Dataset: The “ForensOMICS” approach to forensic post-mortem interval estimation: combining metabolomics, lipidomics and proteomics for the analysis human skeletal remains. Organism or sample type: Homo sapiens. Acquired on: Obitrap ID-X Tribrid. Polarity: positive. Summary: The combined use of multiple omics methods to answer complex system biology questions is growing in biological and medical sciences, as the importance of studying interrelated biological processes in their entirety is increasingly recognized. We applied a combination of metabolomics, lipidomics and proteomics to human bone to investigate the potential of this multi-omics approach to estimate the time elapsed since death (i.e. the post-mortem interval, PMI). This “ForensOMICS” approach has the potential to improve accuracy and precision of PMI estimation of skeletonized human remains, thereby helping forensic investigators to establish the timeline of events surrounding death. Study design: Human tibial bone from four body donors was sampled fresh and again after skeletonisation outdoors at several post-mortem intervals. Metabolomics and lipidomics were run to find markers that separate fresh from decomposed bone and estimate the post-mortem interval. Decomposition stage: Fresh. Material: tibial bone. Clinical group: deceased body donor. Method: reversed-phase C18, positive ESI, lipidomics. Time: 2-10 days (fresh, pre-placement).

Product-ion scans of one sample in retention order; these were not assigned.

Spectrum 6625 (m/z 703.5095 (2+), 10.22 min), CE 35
dominant (above 40% of base peak): [177.1124 133.0860]
intermediate (10-40%): [872.5420 221.1386 199.1260 173.4628 173.4536 147.3618 147.3512]
minor (below 10%): [784.4860 695.4980 695.0010 385.3688 341.3438 265.1652 251.6652 229.6520 147.3602]

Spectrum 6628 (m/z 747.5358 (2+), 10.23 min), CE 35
dominant (above 40% of base peak): [177.1124 133.0860]
intermediate (10-40%): [747.5400 385.3691 341.3430 221.1387 173.4569]
minor (below 10%): [1300.9288 1257.9144 1169.8589 1048.6460 1004.6220 730.5423 397.2445 283.1759 265.1648 199.1256 131.0703]

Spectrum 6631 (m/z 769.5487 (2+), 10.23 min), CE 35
dominant (above 40% of base peak): [177.1125 173.4593 133.0860]
intermediate (10-40%): [769.5474 385.3698 341.3429 283.1757 221.1387 199.1260 175.0968]
minor (below 10%): [1389.9880 1257.9050 1169.8499 1136.7056 1036.7631 761.5374 265.1655 131.0704]

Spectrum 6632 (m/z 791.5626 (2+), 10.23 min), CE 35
dominant (above 40% of base peak): [133.0860]
intermediate (10-40%): [221.1387 199.1256 177.1124 173.4554 147.3549]
minor (below 10%): [1389.9904 1345.9575 1301.9313 1256.9087 783.5501 783.0407 385.3694 341.3430 265.1646 178.1157 173.4646 147.3652]

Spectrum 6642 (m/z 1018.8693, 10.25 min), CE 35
dominant (above 40% of base peak): [603.5367 577.5182 109.1015]
intermediate (10-40%): [604.5405 493.3911 263.2375 148.9153 148.0385 128.8366 105.1205]

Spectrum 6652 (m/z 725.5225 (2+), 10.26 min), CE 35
dominant (above 40% of base peak): [177.1124 173.4633 133.0861]
intermediate (10-40%): [1256.9083 1168.8508 960.6052 725.5214 385.3695 341.3425 265.1652 243.1523 229.6518 221.1387 199.1258 173.4540 131.0704]
minor (below 10%): [717.0071 134.0895]

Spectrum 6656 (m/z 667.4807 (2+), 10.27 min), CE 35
dominant (above 40% of base peak): [177.1123 133.0860]
intermediate (10-40%): [1052.7717 667.4795 357.3370 353.2185 313.3107 309.1913 221.1386 199.1256 173.4633]
minor (below 10%): [1140.8184 1097.7968 872.5423 283.1757 265.1653 243.1520 131.0703]

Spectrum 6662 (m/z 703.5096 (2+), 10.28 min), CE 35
dominant (above 40% of base peak): [177.1125 173.4578 133.0861]
intermediate (10-40%): [221.1387 199.1253]
minor (below 10%): [1213.8776 1168.8505 1124.8176 1080.7938 960.5964 397.2455 385.3694 371.2290 353.2178 309.1923 265.1656 243.1511 134.0894]

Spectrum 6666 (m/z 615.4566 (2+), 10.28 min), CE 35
dominant (above 40% of base peak): [177.1123 133.0860]
intermediate (10-40%): [598.4626 472.2898 415.2557 309.1908 221.1388 199.1256 173.4630 173.4540 134.0895]
minor (below 10%): [1080.7812 1036.7666 607.4451 606.9394 341.3428 297.3156 117.0910]

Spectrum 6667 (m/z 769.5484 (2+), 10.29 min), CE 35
dominant (above 40% of base peak): [177.1126 173.4636 173.4540 133.0863]
intermediate (10-40%): [1344.9669 1196.4434 769.5408 761.5344 761.0349 528.6424 497.6591 385.3681 341.3422 265.1652 228.9612 221.1393 171.2093 152.5044]

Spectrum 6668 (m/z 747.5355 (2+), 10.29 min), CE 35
dominant (above 40% of base peak): [177.1124 173.4635 133.0860]
intermediate (10-40%): [341.3418 309.1915 221.1388 199.1261 173.4540]
minor (below 10%): [1349.8291 1301.9214 1095.1091 913.7670 739.0288 502.8515 353.2180 188.6496 134.0893 131.0704]

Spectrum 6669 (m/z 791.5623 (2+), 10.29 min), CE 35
dominant (above 40% of base peak): [177.1123 173.4618 133.0860]
intermediate (10-40%): [1345.9529 1213.8778 791.5712 397.2446 385.3695 341.3426 221.1387 199.1257 175.0965]
minor (below 10%): [1212.8719 1168.8545 1092.6720 774.5645 493.3888 309.1917]

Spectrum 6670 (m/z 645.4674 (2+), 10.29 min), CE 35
dominant (above 40% of base peak): [177.1122 173.4595 133.0859]
intermediate (10-40%): [960.5991 357.3373 313.3106 221.1386 147.3593 147.3492 117.0909]
minor (below 10%): [1052.7815 1009.7422 872.5421 828.5231 199.1258 159.1015 147.3805 134.0891]

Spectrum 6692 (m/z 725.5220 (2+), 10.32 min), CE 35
dominant (above 40% of base peak): [177.1124 173.4595 133.0860]
intermediate (10-40%): [1169.8572 1168.8492 341.3431 251.6653 221.1387 199.1259]
minor (below 10%): [855.5187 725.5244 717.5135 397.2435 385.3683 353.2174 309.1912 283.1758 243.1515]

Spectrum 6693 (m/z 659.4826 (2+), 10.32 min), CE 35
dominant (above 40% of base peak): [173.4579 133.0861]
intermediate (10-40%): [872.5466 221.1389 199.1258 177.1123 117.0911]
minor (below 10%): [1252.1830 1064.7739 1036.7759 740.4648 723.4344 651.4747 650.9691 642.4922 341.3421 243.1520 134.0896]

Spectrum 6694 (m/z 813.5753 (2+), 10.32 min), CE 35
dominant (above 40% of base peak): [173.4603]
intermediate (10-40%): [221.1388 177.1123]
minor (below 10%): [1379.4812 1300.9302 1066.7944 1052.0092 813.5740 805.5580 652.9066 539.4302 524.4764 505.7032 503.8423 397.2452 385.3695 265.1212 184.0734]

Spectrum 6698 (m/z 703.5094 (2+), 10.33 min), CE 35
dominant (above 40% of base peak): [221.1390 177.1124 173.4648 173.4556 133.0860]
intermediate (10-40%): [1212.8766 1169.8574 872.5397 560.3427 397.2449 341.3417 309.1915 265.1653 229.6516 184.0742 175.0966]
minor (below 10%): [1059.0199 199.1263]

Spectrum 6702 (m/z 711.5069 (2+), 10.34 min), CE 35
dominant (above 40% of base peak): [177.1122 173.4626 133.0860]
intermediate (10-40%): [1005.6237 703.4977 612.3517 313.3106 221.1389 199.1257 173.4533 147.3688 147.3585 147.3488 147.3394]
minor (below 10%): [916.5677 482.9214 357.3358 283.1755]

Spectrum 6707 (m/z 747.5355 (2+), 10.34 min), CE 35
dominant (above 40% of base peak): [173.4612 133.0861]
intermediate (10-40%): [341.3421 177.1123 161.1176]
minor (below 10%): [632.1614 567.4489 463.2787 393.5668 385.3689 344.6536 313.3767 251.5805 247.5994 221.1382 199.1257 175.3848 134.0896]

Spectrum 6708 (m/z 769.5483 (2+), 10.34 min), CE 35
dominant (above 40% of base peak): [177.1121 173.4578 147.3558 133.0860]
intermediate (10-40%): [1133.9041 977.3425 941.7006 746.8577 518.3859 335.7001 322.9273 310.2677 268.5303 221.1388 197.4387 147.3748 147.3651 147.3450]

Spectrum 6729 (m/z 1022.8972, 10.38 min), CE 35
dominant (above 40% of base peak): [886.7195 809.1124 791.5875 773.1591 605.5487 603.5371 577.5210 423.8019 375.9016 216.1881 181.8840 135.1169]
intermediate (10-40%): [169.9212 158.0470 116.1070 109.1013 104.1142 99.0306]

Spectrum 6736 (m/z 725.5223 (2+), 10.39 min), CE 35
dominant (above 40% of base peak): [177.1124 173.4635 133.0861]
intermediate (10-40%): [385.3698 341.3426 243.1521 221.1391 173.4540]
minor (below 10%): [1333.6801 1212.8840 1044.7592 769.7731 717.0092 485.2966 309.1915 265.1656 252.1668 131.0703]

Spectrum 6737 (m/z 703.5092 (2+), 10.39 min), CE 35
dominant (above 40% of base peak): [177.1124 173.4648 173.4552 133.0861]
intermediate (10-40%): [1385.6586 1168.8534 916.5706 615.4781 423.8463 341.3411 278.7977 265.1662 221.1389 199.1255]
minor (below 10%): [1169.8540 445.0450 412.2402 161.1168]

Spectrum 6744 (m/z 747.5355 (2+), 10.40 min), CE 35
dominant (above 40% of base peak): [177.1124 133.0860]
intermediate (10-40%): [747.5384 385.3704 341.3423 265.1651 221.1386 199.1256 173.4595 147.3597 147.3497]
minor (below 10%): [1212.8849 1124.8247 987.6071 739.5286 730.5361 219.1227 131.0704]

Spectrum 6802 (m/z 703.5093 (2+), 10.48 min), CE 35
dominant (above 40% of base peak): [177.1124 173.4635 133.0860]
intermediate (10-40%): [341.3420 221.1389 173.4541]
minor (below 10%): [1169.8699 875.7299 664.0402 592.8176 589.9932 500.1685 385.3668 330.3145 258.5487 219.8814 138.7930 131.0701]

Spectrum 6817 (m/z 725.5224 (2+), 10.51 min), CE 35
dominant (above 40% of base peak): [177.1124 173.4609 133.0861]
intermediate (10-40%): [1257.8906 1124.8308 916.5618 872.5396 725.5203 353.2197 341.3421 265.1643 251.6659 229.6514 221.1388 199.1255 147.3702 147.3604 147.3499]

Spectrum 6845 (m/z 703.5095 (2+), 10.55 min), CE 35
dominant (above 40% of base peak): [177.1124 173.4630 133.0860]
intermediate (10-40%): [694.9941 341.3418 221.1385 199.1258 173.4535]
minor (below 10%): [1227.3136 1213.8879 1081.8086 1080.8000 1036.7731 784.4910 703.5082 385.3680 309.1905 243.1515]

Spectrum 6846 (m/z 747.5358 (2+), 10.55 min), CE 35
dominant (above 40% of base peak): [177.1123 133.0860]
intermediate (10-40%): [747.5397 739.5228 385.3691 341.3426 221.1387 173.4599 147.3633 147.3521]
minor (below 10%): [1256.9095 1213.8779 1212.8750 1080.8068 397.2447 353.2182 265.1654 229.6520]

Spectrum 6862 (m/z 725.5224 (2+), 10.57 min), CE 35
dominant (above 40% of base peak): [177.1124 173.4577 133.0860]
intermediate (10-40%): [1273.2474 1168.8381 385.3691 341.3430 221.1389 199.1260 173.4669]
minor (below 10%): [1309.8704 472.8541 414.3131 358.8380 302.5940 288.5027 230.8019 190.7086]

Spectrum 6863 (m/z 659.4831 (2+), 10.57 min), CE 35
dominant (above 40% of base peak): [177.1124 133.0860]
intermediate (10-40%): [1036.7750 828.5211 385.3706 221.1386 199.1257 173.4622 147.3604 147.3497 117.0910]
minor (below 10%): [1081.8135 872.5438 651.4695 650.9683 341.3413 147.3711 147.3399]

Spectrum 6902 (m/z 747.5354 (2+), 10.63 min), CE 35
dominant (above 40% of base peak): [177.1124 133.0860]
intermediate (10-40%): [739.5204 353.2183 341.3426 221.1387 199.1253 173.4638 173.4542]
minor (below 10%): [1301.9279 1300.9387 1168.8562 916.5651 899.5462 385.3693 265.1644 207.6395 155.0993]

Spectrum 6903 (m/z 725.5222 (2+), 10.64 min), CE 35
dominant (above 40% of base peak): [177.1123 173.4629 133.0860]
intermediate (10-40%): [1256.8999 1124.8293 385.3688 353.2169 341.3427 265.1639 221.1386 199.1254 173.4533]
minor (below 10%): [1080.7994 1048.6483 987.5981 960.5970 229.6518 131.0704]

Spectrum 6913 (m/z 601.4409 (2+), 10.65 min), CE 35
dominant (above 40% of base peak): [177.1122 173.4639 173.4545 133.0860]
intermediate (10-40%): [1054.7642 966.7242 932.5748 919.9175 901.1703 635.8115 603.5336 473.2911 314.3148 262.9232 222.1423 221.1383 134.0894]
minor (below 10%): [367.6562]

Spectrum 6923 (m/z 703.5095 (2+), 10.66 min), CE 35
dominant (above 40% of base peak): [133.0860]
intermediate (10-40%): [906.8317 841.4627 777.3637 773.0941 590.1831 461.4128 221.1390 199.1257 177.1124 173.4644 173.4552 147.3844 147.3747 147.3643 147.3548 147.3441 147.3354]

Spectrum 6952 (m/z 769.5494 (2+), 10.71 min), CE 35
dominant (above 40% of base peak): [177.1124 133.0861]
intermediate (10-40%): [769.5452 397.2444 341.3429 221.1389 199.1258 173.4621 147.3608]
minor (below 10%): [1168.8518 1004.6198 960.5978 761.5322 385.3701 309.1914 283.1761 265.1648 147.3517]

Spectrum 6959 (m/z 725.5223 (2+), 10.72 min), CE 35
dominant (above 40% of base peak): [177.1125 173.4622 133.0861]
intermediate (10-40%): [725.5230 385.3703 309.1905 265.1660 221.1388 161.1175 147.3678 147.3576]
minor (below 10%): [1148.6223 754.8062 605.1020 147.3775 147.3479 147.3383 131.0706]

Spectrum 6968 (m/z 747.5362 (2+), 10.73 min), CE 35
dominant (above 40% of base peak): [177.1123 133.0860]
intermediate (10-40%): [1092.6752 739.5226 385.3685 353.2186 341.3419 243.1519 221.1391 199.1253 173.4643 173.4546]
minor (below 10%): [1301.9257 960.6034 916.5661 872.5441 265.1647 175.0967]

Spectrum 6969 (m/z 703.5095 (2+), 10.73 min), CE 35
dominant (above 40% of base peak): [177.1124 133.0860]
intermediate (10-40%): [1168.8470 686.5157 385.3685 353.2184 341.3428 221.1389 173.4587 147.3560 134.0895]
minor (below 10%): [1169.8472 1124.8281 695.4924 265.1652 251.6655 243.1518 147.3657]

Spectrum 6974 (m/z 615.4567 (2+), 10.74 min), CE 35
dominant (above 40% of base peak): [177.1124 173.4574 133.0860]
intermediate (10-40%): [784.4908 723.4399 679.4145 221.1387 117.0909]
minor (below 10%): [948.7147 872.5509 723.7943 696.4380 607.4435 598.4609 415.2549 342.3475 341.3410 156.0793]

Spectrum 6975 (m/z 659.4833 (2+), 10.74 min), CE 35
dominant (above 40% of base peak): [177.1124 173.4638 133.0860]
intermediate (10-40%): [828.5192 784.4885 385.3698 327.2011 283.1763 265.1650 221.1388 199.1252 173.4543 117.0910]
minor (below 10%): [961.6038 916.5769 872.5447 341.3433 155.0991]

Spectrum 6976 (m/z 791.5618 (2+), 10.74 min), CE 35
dominant (above 40% of base peak): [177.1122 173.4592 133.0860]
intermediate (10-40%): [791.5673 385.3692 341.3424 221.1385 147.3712 147.3612 147.3507]
minor (below 10%): [1125.8271 919.9401 858.7582 783.5453 397.2444 309.1913 147.3403 134.0896]

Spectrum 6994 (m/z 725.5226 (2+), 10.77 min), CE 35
dominant (above 40% of base peak): [177.1125 133.0860]
intermediate (10-40%): [1124.8198 725.5236 717.5111 578.5231 452.3827 451.3811 426.3675 425.3645 385.3697 221.1384 199.1257 173.4568 147.3614 147.3512]
minor (below 10%): [1213.8884 147.3719]

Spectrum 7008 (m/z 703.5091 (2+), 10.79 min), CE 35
dominant (above 40% of base peak): [173.4614 133.0860]
intermediate (10-40%): [177.1125]
minor (below 10%): [1231.0990 967.7558 962.1552 784.2861 489.1634 385.3710 286.2206 278.6641 265.1651 199.1258 188.0607 175.5015 134.7198 131.9926]

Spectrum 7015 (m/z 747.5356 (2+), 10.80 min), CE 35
dominant (above 40% of base peak): [177.1123 173.4588 133.0860]
intermediate (10-40%): [739.5208 739.0220 385.3702 341.3426 221.1390 147.3638 147.3540]
minor (below 10%): [1301.9365 1213.8843 918.8766 612.8811 599.2848 243.1522 147.3750 131.0701]

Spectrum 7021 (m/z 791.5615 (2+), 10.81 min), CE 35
dominant (above 40% of base peak): [173.4616 133.0860]
intermediate (10-40%): [992.7450 796.1252 665.7211 337.4043 221.1384 177.1123 173.4525]
minor (below 10%): [1169.8551 825.5111 746.0693 486.4145 353.2168 298.5262 282.8161 278.7008 273.0661]

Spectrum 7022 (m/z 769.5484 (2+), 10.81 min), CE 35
dominant (above 40% of base peak): [177.1124 173.4607 133.0860]
intermediate (10-40%): [1256.8990 769.5480 761.5400 385.3694 341.3422 265.1646 221.1386 147.3745 147.3640 147.3535 147.3441]
minor (below 10%): [1213.0243 964.2563 199.1261 134.0895]

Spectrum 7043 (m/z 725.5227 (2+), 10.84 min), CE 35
dominant (above 40% of base peak): [177.1124 173.4587 133.0860]
intermediate (10-40%): [725.5222 717.5082 717.0067 385.3686 341.3425 221.1386 199.1257]
minor (below 10%): [1300.9354 1256.9047 1212.8785 1125.8260 1124.8160 784.4854 578.5234 452.3817]

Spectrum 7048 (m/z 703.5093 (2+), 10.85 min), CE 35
dominant (above 40% of base peak): [133.0861]
intermediate (10-40%): [341.3435 221.1387 199.1258 177.1125 173.4618 147.3623 147.3509]
minor (below 10%): [1256.8999 992.7464 828.5093 695.4960 385.3709 283.1757 175.0968 147.3708 134.0896 131.0704]

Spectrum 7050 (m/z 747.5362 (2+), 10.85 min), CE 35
dominant (above 40% of base peak): [173.4637 133.0860]
intermediate (10-40%): [385.3694 353.2184 341.3426 221.1389 177.1123 173.4542]
minor (below 10%): [1344.9446 1256.8848 1212.8877 1169.8503 961.6000 960.6027 917.5652 739.5237 327.2043 309.1923]

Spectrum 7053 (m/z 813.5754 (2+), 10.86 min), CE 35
dominant (above 40% of base peak): [221.1384 177.1125 173.4646 173.4549]
intermediate (10-40%): [1301.9268 1212.8870 1169.8453 1136.7004 1004.6233 890.7385 813.5740 454.8264 397.2445 385.3676 353.2187 341.3434 309.1922 265.1646]

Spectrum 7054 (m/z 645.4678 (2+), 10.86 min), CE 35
dominant (above 40% of base peak): [177.1125 133.0861]
intermediate (10-40%): [1053.7738 916.5705 357.3365 313.3109 221.1390 199.1257 173.4642 173.4544 117.0912]
minor (below 10%): [1008.7382 828.5200 589.2695 459.2818 313.7731 266.6026 221.6409]

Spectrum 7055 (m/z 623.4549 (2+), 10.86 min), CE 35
dominant (above 40% of base peak): [177.1124 133.0860]
intermediate (10-40%): [964.7193 353.2181 309.1907 221.1387 175.0966 173.4642 173.4548 147.3657 147.3558 117.0911]
minor (below 10%): [1055.8508 920.6884 872.5463 696.4389 147.3454 134.0894]

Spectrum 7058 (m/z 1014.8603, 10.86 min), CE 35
dominant (above 40% of base peak): [998.0477 847.1541 767.7169 627.6539 603.5366 325.7478 213.1206 170.1531 130.1282 117.9799 111.0918 107.9611 105.1215 99.0932]

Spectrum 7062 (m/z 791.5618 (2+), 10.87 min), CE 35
dominant (above 40% of base peak): [177.1124 173.4611 133.0860]
intermediate (10-40%): [1526.8325 1359.8197 594.0430 546.6858 493.3893 383.6451 341.3430 229.6522 221.1388 199.1257 147.3689 147.3587 147.3481]
minor (below 10%): [175.0962 147.3393]

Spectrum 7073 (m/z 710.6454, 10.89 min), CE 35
dominant (above 40% of base peak): [369.3558 133.0870 89.0604]
intermediate (10-40%): [561.0801 548.4537 507.7605 248.3101 213.2718]

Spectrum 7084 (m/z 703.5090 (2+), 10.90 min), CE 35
dominant (above 40% of base peak): [177.1123 173.4634 133.0860]
intermediate (10-40%): [221.1387 173.4536]
minor (below 10%): [1169.8555 1004.6210 940.0031 828.5093 385.3693 353.2185 342.3449 341.3426 309.1913 297.3141 199.1257 134.0894 131.0704]

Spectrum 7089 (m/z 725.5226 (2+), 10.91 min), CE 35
dominant (above 40% of base peak): [177.1123 173.4635 133.0860]
intermediate (10-40%): [1256.9055 1169.8572 1080.7937 961.5982 960.5934 916.5676 725.5231 717.0063 385.3690 341.3427 309.1905 265.1653 221.1387 199.1258 173.4540]

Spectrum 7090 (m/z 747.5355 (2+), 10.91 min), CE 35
dominant (above 40% of base peak): [177.1124 173.4560 133.0860]
intermediate (10-40%): [1168.8550 353.2183 341.3420 309.1922 283.1755 221.1387 199.1260 173.4656]
minor (below 10%): [1080.8068 1004.6135 960.6031 853.2831 385.3697 356.6753 265.1641]

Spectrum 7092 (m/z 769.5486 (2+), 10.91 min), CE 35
dominant (above 40% of base peak): [177.1123 173.4580 133.0860]
intermediate (10-40%): [769.5493 341.3427 221.1385 147.3765 147.3658 147.3561]
minor (below 10%): [1446.1630 1212.8792 1092.6698 597.2574 385.3698 267.9804 265.1642 199.1262 134.0891]

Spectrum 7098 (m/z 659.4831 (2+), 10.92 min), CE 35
dominant (above 40% of base peak): [177.1124 133.0860]
intermediate (10-40%): [1036.7758 651.4705 385.3692 341.3428 265.1649 221.1387 173.4618 147.3589 117.0910]
minor (below 10%): [1124.8282 1080.7987 916.5624 828.5148 460.2863 309.1916 199.1257]

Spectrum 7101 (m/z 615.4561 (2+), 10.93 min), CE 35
dominant (above 40% of base peak): [177.1124 173.4632 133.0860]
intermediate (10-40%): [948.7256 598.4661 221.1387 173.4542 117.0910]
minor (below 10%): [904.6946 767.4648 723.4380 385.3700 353.2192 341.3426 265.1649 199.1252 175.0968 134.0895]

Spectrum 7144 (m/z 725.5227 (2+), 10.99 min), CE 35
dominant (above 40% of base peak): [173.4605 133.0860]
intermediate (10-40%): [1080.7975 1048.6466 960.5897 725.5249 385.3687 353.2179 341.3430 309.1904 283.1758 265.1648 221.1386 177.1124 147.3626 147.3528 147.3427]
minor (below 10%): [251.6660]

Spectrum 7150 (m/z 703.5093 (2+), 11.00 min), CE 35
dominant (above 40% of base peak): [177.1123 173.4587 133.0861]
intermediate (10-40%): [1212.8759 916.5688 703.5095 341.3428 283.1758 221.1387 199.1253 147.3661 147.3568]
minor (below 10%): [960.5898 872.5461 686.5169 397.2441 243.1522 229.6522]

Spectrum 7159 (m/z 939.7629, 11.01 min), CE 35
dominant (above 40% of base peak): [939.7567]
intermediate (10-40%): [921.7545 799.6451 686.5475]
minor (below 10%): [922.7598 871.7370 851.6774 787.6415 770.6407 769.6354 699.5568 657.5109 655.4943 587.4310 489.3925 335.2199 317.2088 95.0856]

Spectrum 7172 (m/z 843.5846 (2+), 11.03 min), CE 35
dominant (above 40% of base peak): [588.4694 177.1123 173.4617]
intermediate (10-40%): [616.4998 587.4657 469.3822 322.2440 321.2410 313.3103 221.1385 173.4526]
minor (below 10%): [1405.9835 1361.9728 827.6769 524.4795 468.3763 309.1899 199.1260]

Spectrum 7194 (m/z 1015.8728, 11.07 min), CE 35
dominant (above 40% of base peak): [980.8351 895.7342 716.5887 604.5402 360.2988 359.2961]
intermediate (10-40%): [957.2051 928.5026 854.5315 819.0581 797.3962 606.5972 603.5342 521.9567 462.7272 432.8462 285.1347 238.9313]

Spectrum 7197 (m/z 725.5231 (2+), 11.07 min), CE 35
dominant (above 40% of base peak): [177.1122 173.4607 133.0860]
intermediate (10-40%): [725.5203 341.3422 221.1386 199.1255]
minor (below 10%): [1256.8993 1212.8682 1169.8506 1168.8495 1124.8275 1080.7968 717.0074 397.2459 353.2173 309.1912 175.0967]

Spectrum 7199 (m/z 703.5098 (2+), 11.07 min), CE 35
dominant (above 40% of base peak): [177.1123 173.4576 133.0860]
intermediate (10-40%): [385.3684 353.2175 243.1525 221.1387]
minor (below 10%): [1169.8595 1081.8059 1036.7723 916.5673 828.5137 695.4924 397.2446 341.3445 327.2020 175.0969 134.0896]

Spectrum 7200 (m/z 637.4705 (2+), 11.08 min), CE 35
dominant (above 40% of base peak): [177.1124 133.0860]
intermediate (10-40%): [628.9572 385.3687 341.3428 309.1925 221.1387 199.1256 173.4649 173.4555 117.0910]
minor (below 10%): [1037.7738 1036.7698 948.7162 872.5392 353.2178 265.1647 243.1518]

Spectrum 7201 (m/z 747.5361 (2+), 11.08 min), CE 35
dominant (above 40% of base peak): [177.1124 133.0860]
intermediate (10-40%): [747.5409 385.3690 353.2183 341.3426 243.1517 221.1387 199.1256 173.4641 173.4544 147.3558]
minor (below 10%): [1213.8716 1124.8291 899.5405 872.5444 175.0971 134.0897]

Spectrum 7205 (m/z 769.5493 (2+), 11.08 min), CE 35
dominant (above 40% of base peak): [177.1123 173.4576 133.0860]
intermediate (10-40%): [1297.2650 1256.9052 1213.8668 1212.8501 811.4846 769.5529 761.5365 513.3920 353.2180 341.3426 309.1910 265.1645 221.1386]
minor (below 10%): [1004.6181 571.4742]

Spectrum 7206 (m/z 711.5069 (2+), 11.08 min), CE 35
dominant (above 40% of base peak): [177.1123 173.4577 133.0859]
intermediate (10-40%): [711.5085 357.3381 313.3110 221.1385 175.0967 173.4667]
minor (below 10%): [1185.8439 1096.7892 916.5649 829.5153 353.2173 309.1919 251.6645 229.6521 199.1260]

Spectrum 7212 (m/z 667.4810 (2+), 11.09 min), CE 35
dominant (above 40% of base peak): [177.1124 133.0861]
intermediate (10-40%): [1096.7910 1008.7435 357.3376 353.2186 313.3104 309.1929 283.1758 265.1649 243.1524 221.1389 199.1254 173.4637 173.4541]
minor (below 10%): [1140.8142 175.0969 131.0705]

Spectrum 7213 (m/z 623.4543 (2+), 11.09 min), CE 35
dominant (above 40% of base peak): [177.1124 173.4559 133.0861]
intermediate (10-40%): [1008.7391 357.3366 313.3102 283.1752 243.1519 221.1388 199.1253 173.4654]
minor (below 10%): [965.7220 767.4623 696.4382 615.4403 397.2426 269.2846 117.0911]
